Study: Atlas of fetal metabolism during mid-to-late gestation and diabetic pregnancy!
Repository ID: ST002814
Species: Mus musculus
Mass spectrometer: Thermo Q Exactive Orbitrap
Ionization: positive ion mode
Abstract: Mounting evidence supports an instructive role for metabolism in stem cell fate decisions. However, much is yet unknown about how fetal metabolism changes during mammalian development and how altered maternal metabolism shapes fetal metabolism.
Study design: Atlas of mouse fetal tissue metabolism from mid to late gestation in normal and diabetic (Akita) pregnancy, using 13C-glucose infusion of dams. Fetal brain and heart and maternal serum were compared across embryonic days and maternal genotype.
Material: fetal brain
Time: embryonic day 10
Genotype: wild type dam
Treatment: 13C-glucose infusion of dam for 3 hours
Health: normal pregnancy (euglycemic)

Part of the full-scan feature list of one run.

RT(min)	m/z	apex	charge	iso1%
26.15	214.252	5.4e3	-	-
26.15	366.209	5.1e3	-	-
26.15	117.091	4.3e3	-	-
26.21	400.886	4.3e3	-	-
26.21	119.085	3.9e3	-	-
26.27	241.144	4.8e3	-	-
26.33	116.107	4.7e3	-	-
26.33	211.143	4.6e3	-	-
26.33	144.080	4.2e3	-	-
26.39	212.062	2.5e4	-	-
26.39	110.060	5.4e3	-	-
26.39	91.054	5.2e3	-	-
26.39	238.199	4.5e3	-	-
26.39	331.172	4.0e3	-	-
26.50	257.099	4.8e3	-	-
26.50	173.128	4.3e3	-	-
26.50	380.335	4.2e3	-	-
26.56	213.195	5.1e3	-	-
26.56	89.071	4.7e3	-	-
26.56	152.070	3.9e3	-	-
26.62	185.128	4.3e3	-	-
26.62	188.164	3.6e3	-	-
26.68	200.237	7.7e3	-	-
26.68	214.216	7.4e3	-	-
26.68	269.210	4.5e3	-	-
26.74	212.069	8.3e3	-	-
26.74	212.122	6.5e3	-	-
26.74	174.185	4.8e3	-	-
26.79	158.190	3.6e4	-	-
26.79	212.115	1.2e4	-	-
26.79	422.183	4.9e3	-	-
26.85	219.195	5.5e3	-	-
26.91	82.053	4.3e3	-	-
26.91	137.025	4.2e3	-	-
26.97	212.011	3.2e4	-	-
26.97	234.089	5.4e3	-	-
26.97	170.153	5.0e3	-	-
26.97	229.126	4.2e3	-	-
27.02	186.221	3.8e4	1	14
27.02	212.127	3.3e4	-	-
27.02	201.148	5.4e3	-	-
27.02	241.179	4.9e3	-	-
27.02	159.065	4.5e3	-	-
27.08	247.226	4.4e3	-	-
27.08	190.143	4.2e3	-	-
27.08	319.165	4.1e3	-	-
27.14	212.174	2.0e4	-	-
27.14	468.387	5.0e3	-	-
27.14	472.207	4.4e3	-	-
27.14	155.143	4.2e3	-	-
27.20	266.914	4.8e3	-	-
27.20	323.169	4.2e3	-	-
27.20	118.100	3.8e3	-	-
27.26	212.103	2.4e4	-	-
27.26	230.210	5.0e3	-	-
27.26	174.148	4.9e3	-	-
27.26	141.065	4.8e3	-	-
27.26	225.195	4.4e3	-	-
27.26	299.159	4.3e3	-	-
27.31	164.091	4.8e3	-	-
27.37	331.172	4.9e3	-	-
27.37	140.070	4.4e3	-	-
27.43	285.179	3.8e3	-	-
27.60	184.965	5.1e3	-	-
27.66	212.014	3.7e4	-	-
27.66	212.179	2.6e4	-	-
27.71	116.107	4.6e3	-	-
27.77	94.065	5.0e3	-	-
